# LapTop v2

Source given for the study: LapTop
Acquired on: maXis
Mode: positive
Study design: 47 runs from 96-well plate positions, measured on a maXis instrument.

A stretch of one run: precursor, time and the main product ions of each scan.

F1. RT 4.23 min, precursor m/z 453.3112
57.0862; 12
142.1272; 10
143.0818; 11
189.1568; 12
209.1186; 16
227.0969; 11
237.1642; 10
238.2311; 12
249.1827; 12
261.1556; 36
277.2641; 12
303.2429; 12
309.2159; 10
317.2231; 10
340.2711; 11
351.2753; 12
391.2997; 16
393.2950; 13
433.3328; 29
450.3636; 10
451.3458; 100
451.3973; 13

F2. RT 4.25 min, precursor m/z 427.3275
64.0128; 33
93.0223; 35
103.9311; 35
109.1256; 35
111.0975; 33
136.1799; 34
146.1322; 37
153.1228; 55
171.1345; 55
175.1034; 55
177.1169; 33
193.1647; 38
205.1289; 33
211.1347; 53
227.1360; 33
236.1335; 33
240.8105; 36
261.1618; 37
288.1581; 33
412.3995; 35
425.2990; 73
425.3356; 100

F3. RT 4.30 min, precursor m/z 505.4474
146.1344; 19
167.1195; 24
207.1454; 32
249.1990; 40
259.1366; 22
261.1617; 21
263.1794; 27
267.2141; 100
268.2176; 19
275.1160; 21
276.1758; 19
291.2186; 24
346.1705; 19
349.2361; 22
365.1986; 20
391.3324; 23
410.2133; 19
427.3574; 20
433.3452; 21
487.3890; 26
487.4199; 21
503.3883; 25

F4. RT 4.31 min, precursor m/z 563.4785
121.0897; 8
121.1234; 7
149.0908; 8
203.1191; 13
237.1084; 6
248.1380; 8
265.1920; 7
267.2185; 7
335.2387; 7
337.2460; 7
345.2411; 7
351.2526; 6
363.2904; 12
365.2733; 8
379.2952; 7
381.3109; 9
384.2405; 6
485.3977; 7
503.4119; 12
561.3502; 7
561.4515; 17
563.4728; 100

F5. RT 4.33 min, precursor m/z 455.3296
107.1067; 14
118.1494; 10
125.1221; 14
158.1027; 10
171.1332; 18
172.1354; 15
176.1114; 10
186.1765; 10
211.1330; 65
212.1379; 19
236.1623; 11
245.1879; 23
246.1925; 11
249.1970; 14
261.1595; 12
267.1725; 100
268.1742; 40
269.1607; 13
285.7137; 10
291.1409; 11
432.6782; 12
453.3008; 13

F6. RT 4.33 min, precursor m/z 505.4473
48.8982; 29
137.1235; 29
149.1272; 38
163.1050; 32
167.1064; 38
183.0961; 27
191.1068; 27
201.1593; 28
230.1653; 32
251.1732; 36
253.1807; 29
261.1927; 34
267.2062; 39
291.1715; 29
293.2060; 33
303.2072; 39
331.1651; 50
407.2825; 28
489.4094; 37
502.4102; 32
503.3888; 100
503.4564; 32

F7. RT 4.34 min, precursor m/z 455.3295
95.1035; 14
97.1174; 10
107.1031; 22
125.1162; 17
135.1028; 12
136.1108; 14
137.1032; 10
139.0286; 13
149.1237; 15
153.1180; 15
166.0887; 12
171.1306; 23
193.1595; 10
211.1321; 55
212.1281; 15
245.1055; 13
245.1804; 15
246.1835; 11
267.1663; 100
268.1671; 13
452.3444; 12
453.3470; 16

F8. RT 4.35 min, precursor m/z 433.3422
95.1010; 7
97.1185; 10
105.0881; 7
107.1037; 18
109.1213; 6
111.0988; 15
125.1169; 30
135.1016; 6
145.0887; 6
153.1185; 14
171.1313; 78
172.1327; 13
189.1494; 9
227.1658; 100
228.1704; 10
245.1804; 59
246.1859; 8
278.1976; 5
293.1834; 7
397.2885; 19
416.3071; 10
417.3294; 7

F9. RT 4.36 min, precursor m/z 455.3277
133.0940; 37
133.1305; 71
140.1101; 32
152.1194; 38
171.1487; 53
173.0924; 35
183.9019; 36
211.1363; 49
219.1420; 30
227.1201; 31
229.1354; 48
231.1465; 34
244.1508; 43
245.1927; 32
267.1751; 100
267.2092; 34
268.2003; 52
269.1992; 47
271.1393; 35
275.2347; 35
278.2186; 37
285.1963; 34

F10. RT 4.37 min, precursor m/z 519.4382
145.1386; 26
146.1015; 31
147.0798; 28
161.1024; 28
163.1459; 24
170.9693; 24
173.1347; 35
175.1089; 25
177.1256; 24
267.2096; 31
293.2373; 37
335.2689; 29
347.2439; 30
363.2668; 33
419.3053; 29
431.3378; 36
447.3867; 46
475.3808; 42
501.4106; 27
503.4361; 42
504.4121; 46
517.3940; 100

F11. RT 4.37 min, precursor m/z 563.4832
109.0871; 22
225.1762; 18
293.2342; 20
307.2092; 19
337.2599; 19
338.2687; 21
346.2741; 24
359.2860; 20
361.2708; 19
364.2454; 20
379.3291; 22
419.3297; 21
422.3077; 20
445.3501; 21
447.3737; 24
448.3755; 20
481.3753; 20
489.4023; 20
519.4365; 21
547.4487; 21
547.4767; 26
561.4572; 100

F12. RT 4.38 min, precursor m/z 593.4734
119.1098; 46
123.0694; 43
129.0957; 48
157.1161; 42
171.1391; 44
233.2051; 43
279.2179; 66
289.1964; 49
323.2533; 43
335.2449; 43
361.2697; 52
377.2729; 44
379.2895; 84
393.2993; 77
417.3060; 53
453.3462; 59
477.3423; 58
479.3527; 58
532.4865; 44
537.4061; 57
563.4255; 43
591.4476; 100

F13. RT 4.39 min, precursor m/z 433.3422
94.0953; 3
97.1228; 13
98.1252; 4
107.1095; 18
111.1048; 4
117.0962; 7
125.1236; 34
126.1268; 4
135.1102; 5
153.1247; 7
171.1403; 60
172.1423; 6
189.1558; 6
227.1793; 100
228.1823; 19
245.1931; 51
246.2003; 4
397.3126; 11
398.3157; 5
415.3249; 12
416.3313; 4
431.3548; 6

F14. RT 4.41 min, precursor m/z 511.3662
95.1049; 38
107.1066; 22
121.0909; 22
125.0858; 22
125.1458; 23
126.1314; 20
151.1455; 23
175.1912; 22
189.0536; 21
232.2223; 20
249.1163; 24
267.1738; 100
267.2086; 34
268.1733; 32
275.1818; 27
315.2583; 22
323.2076; 32
335.2951; 27
362.2662; 22
435.3687; 25
509.3627; 30
509.4106; 44

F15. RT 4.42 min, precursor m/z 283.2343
93.0872; 8
97.1305; 7
107.0699; 100
108.0724; 14
121.0855; 17
125.0569; 8
125.1013; 9
131.0787; 8
142.0404; 8
145.0232; 9
145.1238; 9
147.1048; 15
151.1087; 10
159.1100; 10
161.0273; 7
173.0955; 8
174.1331; 8
175.1264; 8
181.0910; 7
195.1557; 9
249.1291; 8
265.1897; 7

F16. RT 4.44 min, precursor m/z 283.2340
46.9708; 14
91.0758; 18
93.0890; 23
105.0919; 17
107.0345; 15
107.0702; 100
108.0827; 13
121.0871; 13
128.0860; 13
132.9682; 12
133.0943; 16
141.0986; 13
154.1129; 16
169.0974; 13
173.1319; 14
174.0962; 13
175.0315; 12
179.1785; 15
183.1182; 12
193.1041; 15
223.1140; 14
238.1168; 12

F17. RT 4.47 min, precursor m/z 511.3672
121.0844; 59
121.1265; 100
134.1455; 50
137.0190; 60
139.0385; 50
143.1118; 81
167.0950; 50
171.1320; 46
191.1413; 50
199.1917; 48
224.1689; 48
225.1508; 69
271.1848; 47
314.8341; 49
391.3341; 48
411.3635; 56
435.3548; 47
462.3188; 50
470.8840; 49
494.4046; 49
497.3397; 49
509.4166; 73

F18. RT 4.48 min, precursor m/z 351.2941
72.9253; 48
105.0963; 50
107.0028; 53
121.0605; 46
123.1039; 46
125.0510; 46
127.0290; 54
133.1323; 45
141.1091; 46
145.1295; 57
147.1151; 46
150.0944; 45
153.0494; 48
163.1524; 62
187.1103; 58
191.1523; 62
191.1880; 47
209.1650; 50
245.2411; 46
333.2756; 66
348.2768; 45
349.2690; 100

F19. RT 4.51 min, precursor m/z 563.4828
133.1298; 18
165.1252; 19
167.1019; 18
193.1609; 17
235.1241; 17
251.1799; 26
267.2040; 21
290.2607; 15
291.2203; 17
293.2334; 15
295.2023; 16
346.2442; 15
363.2855; 34
363.3383; 15
379.2929; 17
379.3246; 15
405.3192; 17
421.3334; 18
447.3605; 31
449.3732; 28
545.4474; 18
561.4468; 100

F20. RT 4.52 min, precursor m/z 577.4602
163.1414; 33
225.1675; 30
235.1791; 31
301.2070; 34
303.2138; 37
353.2581; 35
363.2830; 60
367.2531; 32
391.2839; 62
419.3333; 48
437.3325; 45
461.3396; 43
463.3543; 65
503.3888; 34
505.3635; 31
519.3932; 29
520.4573; 31
521.4114; 55
557.3914; 45
561.4401; 38
561.4894; 61
575.4345; 100

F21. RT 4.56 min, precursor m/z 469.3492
59.8918; 52
105.0937; 76
107.0678; 53
109.0642; 54
109.1203; 55
138.0597; 54
149.1652; 52
171.1347; 87
184.1015; 54
194.2017; 54
210.1544; 58
210.2525; 57
211.1213; 57
217.0920; 56
225.0660; 61
234.1718; 63
240.1218; 61
279.2204; 58
408.4031; 54
453.3115; 57
467.3069; 68
467.3730; 100

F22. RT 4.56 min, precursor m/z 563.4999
133.1300; 28
159.1073; 29
177.1522; 30
183.1324; 36
251.2086; 26
261.1559; 27
265.1812; 30
267.1996; 27
291.2354; 44
293.2271; 40
319.2495; 25
321.2346; 28
379.2572; 30
447.3543; 29
448.3461; 53
503.3841; 43
507.4118; 26
543.4204; 31
545.4314; 36
548.4427; 25
561.4368; 100
561.5381; 27

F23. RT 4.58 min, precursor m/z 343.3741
95.1057; 4
105.0927; 3
165.1960; 3
183.2084; 10
240.2771; 100
241.2805; 15
299.2162; 2

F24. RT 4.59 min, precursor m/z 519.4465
133.1287; 19
159.1481; 29
207.1325; 24
217.1769; 24
221.0191; 22
223.1677; 18
237.1509; 21
249.1965; 22
251.1792; 23
277.2265; 23
291.2056; 26
334.2379; 28
335.2468; 36
361.2780; 24
363.2871; 24
375.3174; 19
417.3302; 28
473.3968; 24
478.3682; 24
501.4037; 24
503.4246; 22
517.4061; 100

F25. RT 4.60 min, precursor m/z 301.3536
94.0665; 6
105.0963; 6
108.1187; 6
109.0969; 7
119.0542; 6
123.1134; 7
124.0375; 7
137.0300; 6
145.0354; 7
160.1612; 7
166.0764; 8
179.1351; 11
182.1205; 7
183.0960; 8
198.0834; 6
201.1516; 6
214.8246; 6
226.1871; 8
240.2989; 100
241.3030; 11
270.1608; 6
271.1848; 6

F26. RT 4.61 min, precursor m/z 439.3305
54.9563; 17
74.9609; 16
105.1007; 16
120.1417; 19
121.1399; 20
122.1488; 16
125.1274; 16
129.1049; 16
147.1579; 16
159.1184; 16
163.1219; 29
183.1445; 17
199.1989; 24
217.1931; 19
227.1805; 17
245.2111; 21
259.1422; 20
263.2013; 16
418.3665; 18
419.3654; 16
436.3963; 100
437.4040; 48

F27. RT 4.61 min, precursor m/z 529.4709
102.0965; 45
119.1216; 52
140.0471; 50
145.1456; 83
146.1037; 45
147.1637; 47
171.1662; 44
182.1393; 51
218.2102; 45
237.2233; 47
247.1970; 44
251.1912; 46
253.2694; 45
257.2186; 70
285.2012; 46
294.2899; 44
331.2557; 52
347.2953; 82
489.4189; 51
515.4218; 56
527.4383; 100
527.4756; 73

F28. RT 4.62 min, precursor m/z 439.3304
91.0779; 23
103.0897; 23
105.0978; 29
123.1106; 36
152.1107; 31
169.1610; 25
171.1637; 38
173.1431; 35
181.1417; 25
192.1723; 27
209.1785; 24
211.1187; 26
217.1952; 41
222.1989; 24
229.2092; 29
246.2050; 24
267.2042; 24
365.3315; 35
419.3587; 25
421.3467; 22
436.3986; 100
437.3849; 38

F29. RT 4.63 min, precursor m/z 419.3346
101.9480; 21
107.1141; 21
139.0910; 25
152.1289; 25
155.1507; 33
161.1332; 25
163.1185; 22
188.1983; 21
190.1157; 23
227.1909; 25
229.2111; 28
233.1742; 41
241.1202; 22
261.2179; 21
277.2285; 23
296.2552; 24
319.2453; 34
361.3416; 35
383.7928; 23
402.3462; 26
417.3467; 30
417.3798; 100

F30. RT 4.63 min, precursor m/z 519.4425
97.1270; 34
119.1204; 41
145.1401; 29
149.1375; 30
159.1637; 33
162.1093; 28
163.1555; 45
191.1591; 31
209.1843; 27
263.1939; 29
267.2344; 40
281.2444; 28
292.2822; 28
319.2442; 32
319.2821; 30
335.3096; 28
363.3164; 42
461.4115; 36
501.4484; 31
502.4696; 28
517.4279; 65
517.4590; 100

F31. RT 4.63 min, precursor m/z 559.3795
163.1573; 50
184.1364; 47
213.1651; 55
213.1855; 58
273.2358; 51
279.2713; 53
287.2265; 55
293.2527; 47
295.2736; 47
307.2768; 63
309.2827; 48
317.2869; 49
349.2624; 55
358.3106; 71
361.3295; 55
368.7795; 47
447.3968; 100
503.4480; 56
505.4557; 55
539.4590; 51
543.4637; 53
557.4677; 78

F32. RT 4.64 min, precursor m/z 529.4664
105.0976; 93
119.1139; 68
121.1356; 72
141.1264; 66
148.1851; 59
149.1380; 64
150.1420; 90
163.1576; 77
184.1221; 55
189.1435; 68
209.1411; 55
221.1355; 56
227.1944; 92
304.2184; 55
341.9644; 59
347.3187; 64
417.3414; 100
475.3988; 64
511.4875; 55
515.4192; 90
527.4264; 66
527.4620; 61

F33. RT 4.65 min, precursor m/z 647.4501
145.1311; 12
163.1470; 16
171.1399; 11
172.1213; 12
195.1377; 12
227.1738; 17
249.2022; 12
293.2496; 13
309.2373; 14
333.2708; 21
335.2894; 33
349.2771; 12
361.3093; 13
375.2801; 23
393.3123; 13
460.3169; 14
489.3837; 11
628.4656; 12
644.4669; 22
645.4641; 21
645.5032; 22
647.4417; 100

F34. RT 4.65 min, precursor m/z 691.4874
155.0999; 6
175.1543; 5
179.1445; 6
179.1711; 6
216.1765; 6
249.1626; 5
271.2111; 5
287.2033; 5
335.2475; 6
335.2989; 5
336.2835; 7
345.2318; 5
375.2686; 9
379.2907; 5
383.2762; 5
391.3022; 6
419.3127; 17
533.3750; 5
675.5648; 5
677.5379; 7
689.5357; 5
691.4800; 100

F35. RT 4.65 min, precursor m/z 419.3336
95.0464; 4
100.1082; 4
105.0966; 4
125.1229; 7
149.1304; 4
163.8255; 4
171.1334; 8
189.2100; 4
201.2003; 5
220.1328; 4
222.1556; 4
252.1619; 4
303.2238; 4
312.2134; 4
319.2130; 4
347.3057; 4
362.2270; 4
401.3229; 7
416.2871; 4
417.3106; 7
417.3454; 8
419.3298; 100

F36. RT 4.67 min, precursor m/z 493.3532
107.1029; 54
111.1025; 37
135.1082; 52
135.1426; 40
149.1202; 39
163.1382; 41
165.1194; 42
171.1340; 43
193.1939; 46
209.1601; 51
245.1838; 60
249.1501; 88
250.1487; 53
267.1696; 46
277.1884; 54
283.2025; 43
291.2101; 45
305.1857; 86
335.2304; 42
490.3703; 43
491.3528; 80
491.3812; 100

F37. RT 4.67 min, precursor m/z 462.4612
127.1076; 10
129.0475; 10
133.1234; 17
137.8515; 10
153.0958; 10
163.1371; 13
203.1682; 12
207.2078; 11
219.2108; 100
226.1738; 11
231.1019; 11
254.1878; 11
266.2187; 20
267.2036; 13
293.2170; 11
314.2511; 11
319.1985; 12
347.2368; 13
362.3284; 35
363.3300; 26
419.2557; 11
459.3486; 11

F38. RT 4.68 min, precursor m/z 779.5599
139.1024; 50
147.1100; 57
149.1171; 53
152.1009; 52
164.1568; 51
165.1217; 64
184.1017; 55
191.1705; 50
227.1623; 66
305.1872; 66
324.2277; 74
422.2902; 59
423.2555; 55
435.3390; 77
450.2740; 64
462.3376; 61
467.3744; 65
507.3558; 82
537.4064; 55
659.4848; 56
759.5298; 60
777.5875; 100

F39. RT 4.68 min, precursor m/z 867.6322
95.0692; 66
131.1065; 90
149.1227; 80
177.0870; 60
177.1255; 58
203.1383; 100
287.1388; 56
290.7370; 58
311.1776; 60
358.2137; 65
367.2768; 88
391.2529; 63
425.3035; 63
447.2901; 54
447.3504; 52
460.2405; 52
463.3218; 66
481.3219; 56
491.3560; 55
575.4221; 55
596.4379; 75
865.6401; 81

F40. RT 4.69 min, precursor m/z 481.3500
107.1045; 81
109.0775; 63
109.1200; 78
111.0989; 51
121.0888; 86
134.0972; 54
135.1408; 51
140.0861; 54
148.9832; 65
149.0196; 51
155.1274; 82
180.1014; 54
193.1914; 60
195.1411; 77
213.1583; 65
275.2496; 55
277.2227; 53
293.1883; 68
295.1935; 55
348.2677; 56
479.3607; 96
479.3866; 100

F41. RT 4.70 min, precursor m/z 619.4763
125.1175; 18
149.1187; 18
163.1375; 17
179.1366; 20
225.1518; 19
227.1643; 41
241.1330; 18
292.2152; 15
303.2386; 15
335.2380; 24
335.2709; 18
375.2613; 15
393.2955; 15
397.2804; 17
503.3799; 17
520.3991; 17
601.4681; 16
603.4759; 16
616.4316; 15
617.3915; 20
617.4566; 36
619.4734; 100

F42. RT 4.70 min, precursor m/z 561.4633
119.1001; 36
121.1201; 55
125.1170; 35
135.1020; 52
219.1342; 37
227.1646; 43
277.2242; 35
305.2287; 44
319.2433; 40
323.2394; 36
335.2250; 37
379.2726; 49
407.3086; 35
421.3102; 56
445.3228; 43
446.3206; 35
447.3329; 50
463.3455; 46
475.3746; 51
505.3913; 63
545.4316; 51
559.4159; 100

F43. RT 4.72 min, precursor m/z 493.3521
109.0992; 37
125.1144; 41
133.1218; 37
159.1432; 51
163.0985; 50
173.1609; 46
215.1438; 36
237.1542; 35
246.1552; 37
249.1537; 71
251.1710; 40
267.1598; 46
279.2097; 42
289.2314; 41
305.1888; 62
402.1092; 36
417.3106; 35
419.3559; 39
431.2979; 37
475.4229; 39
490.4008; 55
491.3764; 100

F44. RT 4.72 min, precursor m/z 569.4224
105.0880; 36
107.1040; 27
125.1154; 36
125.1356; 21
135.0640; 21
151.1099; 20
157.1152; 25
226.1677; 29
227.1652; 22
245.1791; 19
257.1514; 24
267.2018; 21
281.1855; 24
288.2433; 31
381.2495; 21
395.2727; 23
409.2411; 19
445.3334; 33
537.4163; 24
566.4633; 69
567.4127; 38
567.4699; 100

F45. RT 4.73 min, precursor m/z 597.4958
96.0275; 24
105.0858; 29
121.0891; 32
125.1178; 36
149.1173; 32
159.1473; 31
171.1351; 29
187.1418; 40
211.1235; 27
221.1546; 25
283.1971; 27
319.2502; 30
338.2621; 25
353.2432; 55
353.2900; 46
379.2711; 37
409.3228; 61
421.2467; 39
437.3202; 26
579.4727; 25
595.3908; 48
595.4470; 100

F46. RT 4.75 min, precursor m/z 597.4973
111.1066; 9
119.1114; 9
135.1141; 12
137.0899; 11
198.1388; 10
247.2187; 10
267.1748; 13
267.2278; 12
285.2291; 9
293.2478; 15
323.2599; 9
353.2724; 11
353.3099; 18
354.3177; 13
379.2932; 24
381.2937; 10
409.3477; 21
413.3109; 10
435.3686; 12
594.5142; 12
595.4819; 29
597.4927; 100

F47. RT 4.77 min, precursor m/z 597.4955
111.0670; 29
177.0931; 29
203.1303; 38
211.1293; 47
223.1811; 31
273.2046; 31
305.2410; 31
353.2988; 33
359.2623; 28
379.2891; 32
431.3127; 29
435.3115; 36
463.3546; 31
467.3037; 32
484.3595; 34
576.4424; 30
577.4550; 31
579.4703; 42
594.4552; 36
594.5499; 31
595.4119; 54
595.4639; 100

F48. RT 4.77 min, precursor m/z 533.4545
107.1065; 35
137.1202; 36
143.1320; 27
171.1368; 38
184.1174; 29
191.1405; 33
193.1585; 26
202.1933; 23
227.1768; 36
235.1342; 29
265.2285; 23
281.2285; 27
317.2324; 35
333.2361; 25
373.2910; 53
393.3116; 27
416.3051; 23
435.3583; 31
469.3909; 31
477.3759; 34
531.4029; 100
531.4697; 57

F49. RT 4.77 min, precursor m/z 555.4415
107.1155; 42
109.1224; 45
121.0881; 51
125.0895; 54
125.1194; 81
129.1001; 59
135.1434; 41
153.1272; 62
165.1584; 46
175.1094; 42
191.1423; 42
203.1435; 44
227.1750; 91
239.1988; 47
245.1883; 100
277.2275; 48
277.2761; 45
395.2897; 45
403.2867; 45
409.3044; 49
552.5111; 41
553.4397; 95

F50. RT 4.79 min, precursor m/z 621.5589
131.1044; 16
155.1046; 19
171.1273; 14
194.1306; 16
227.1642; 25
237.1582; 21
249.1847; 20
263.2199; 14
299.1906; 19
335.2411; 30
335.2717; 28
337.2742; 16
363.2342; 21
377.2454; 16
393.3010; 17
420.3418; 18
423.2891; 16
449.3126; 19
463.3138; 28
465.3248; 16
601.4615; 16
619.4792; 100

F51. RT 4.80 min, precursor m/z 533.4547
157.1515; 32
169.1277; 40
171.1492; 34
193.1527; 37
217.1794; 33
249.1828; 39
267.2086; 49
277.2156; 32
279.2045; 39
317.1791; 47
333.2568; 63
336.2329; 32
349.2617; 34
361.2855; 39
369.2508; 50
377.2562; 42
418.3041; 32
515.3857; 35
517.3936; 63
531.2981; 44
531.3794; 100
531.4399; 94

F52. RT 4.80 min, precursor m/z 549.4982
107.1048; 14
125.1169; 12
137.1152; 14
189.1545; 12
191.1348; 14
224.1182; 14
227.1616; 15
267.2050; 12
293.2198; 13
295.2415; 16
305.2183; 13
347.2781; 11
349.2595; 12
361.2870; 13
379.2626; 11
383.3299; 14
401.3371; 11
437.3179; 12
491.3770; 11
533.4111; 12
546.4971; 11
547.4454; 100

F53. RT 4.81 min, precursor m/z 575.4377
97.1176; 32
125.1167; 75
139.0998; 34
153.1176; 38
157.1116; 30
171.1275; 99
199.1252; 39
213.1438; 54
227.1625; 100
267.2038; 34
361.2574; 29
363.2752; 35
377.2526; 35
383.2664; 30
387.2584; 68
397.2842; 32
401.2817; 42
435.3004; 29
539.3688; 41
557.3877; 38
573.4273; 41
575.4409; 68

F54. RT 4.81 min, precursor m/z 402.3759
102.0705; 20
109.0628; 13
111.0656; 12
112.1201; 11
116.0858; 17
124.1065; 13
127.9911; 11
129.0123; 11
132.0894; 13
135.1019; 12
158.1427; 18
167.0338; 12
174.1057; 100
230.1761; 91
231.1750; 19
262.1153; 12
268.3006; 11
286.2499; 60
309.1431; 12
333.2195; 11
343.3194; 13
370.2707; 12

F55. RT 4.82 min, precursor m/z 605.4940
93.0829; 18
107.1015; 44
125.1146; 25
155.1273; 18
167.1161; 27
171.1274; 60
208.1445; 18
227.1626; 30
275.1964; 28
293.2178; 29
331.2326; 19
333.2502; 18
365.2323; 21
403.3041; 21
417.3434; 18
463.2996; 19
548.4031; 18
587.4446; 26
602.4481; 20
603.4785; 100
603.5624; 19
605.4880; 71

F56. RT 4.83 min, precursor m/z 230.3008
100.1232; 31
107.0995; 32
113.0767; 35
113.1147; 31
117.0010; 26
119.9794; 30
145.1355; 30
150.1274; 35
169.8525; 29
184.1437; 35
196.1860; 28
198.2441; 26
201.1751; 22
207.0988; 26
212.2694; 100
222.1136; 31

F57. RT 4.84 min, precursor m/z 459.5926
95.0631; 11
105.0820; 13
110.0522; 13
119.1011; 11
145.1283; 11
147.1404; 18
149.0461; 30
150.0451; 20
161.0366; 12
183.1493; 12
211.0899; 13
227.1774; 12
230.2796; 100
231.2834; 18
232.0861; 12
273.7050; 13
277.2596; 12
281.2139; 12
303.2016; 14
402.2993; 12
417.2816; 14
457.3177; 19

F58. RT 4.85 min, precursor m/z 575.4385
125.1117; 48
171.1247; 42
197.1537; 32
213.1400; 36
227.1565; 49
237.1238; 35
287.1725; 38
317.2114; 33
319.2310; 51
333.2088; 38
335.2353; 42
337.2404; 32
361.2538; 58
387.2615; 45
419.2980; 43
461.3192; 58
519.3577; 37
521.3741; 44
573.3448; 35
573.3903; 71
573.4335; 51
575.4368; 100

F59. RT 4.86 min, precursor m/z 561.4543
125.1237; 26
139.1109; 17
157.1194; 30
171.1405; 62
213.1573; 42
227.1777; 100
231.1760; 33
245.1920; 18
355.2923; 23
363.2965; 24
369.3068; 26
373.3072; 19
387.3310; 26
388.3272; 17
397.3123; 17
401.3035; 30
445.3498; 17
525.4257; 25
543.4397; 25
544.4515; 20
545.4672; 28
559.4488; 59

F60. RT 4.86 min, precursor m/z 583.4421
97.1193; 8
111.1047; 7
125.1229; 7
136.1156; 5
153.1274; 5
171.1352; 7
171.1762; 5
193.2023; 5
211.1406; 7
213.1525; 6
227.1772; 11
373.2983; 5
383.2829; 4
395.2916; 16
409.3084; 12
409.3581; 5
423.2867; 9
424.2909; 10
438.3282; 5
580.4753; 7
581.4634; 11
583.4403; 100

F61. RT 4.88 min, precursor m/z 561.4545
125.1233; 42
151.1089; 19
157.1193; 24
171.1421; 33
213.1562; 19
223.1776; 19
227.1773; 72
228.1794; 18
267.2131; 26
345.2752; 20
355.2869; 19
369.2994; 19
373.3043; 25
401.3111; 23
421.3399; 22
445.3495; 19
447.3638; 19
501.3934; 23
543.4299; 20
558.4287; 22
559.4407; 52
561.4567; 100

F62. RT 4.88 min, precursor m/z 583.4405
109.1252; 9
171.1392; 10
173.1694; 10
179.1448; 10
207.1594; 9
211.1376; 22
223.1335; 8
227.1722; 17
259.2263; 10
287.1642; 8
297.9358; 7
391.3349; 12
395.2893; 22
397.2978; 8
403.2537; 8
409.3042; 13
465.3737; 15
504.4277; 13
537.3791; 8
569.4589; 9
581.4597; 34
583.4345; 100

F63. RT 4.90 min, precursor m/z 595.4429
105.0919; 13
111.1107; 13
148.1209; 11
209.1309; 12
209.1654; 11
249.2064; 14
275.1947; 14
277.2410; 11
293.2412; 16
295.2238; 15
377.2749; 24
377.3106; 17
379.2813; 12
379.3087; 16
407.3010; 27
409.3181; 12
425.3368; 16
435.3097; 15
592.5499; 11
593.4698; 23
593.4993; 15
595.4512; 100
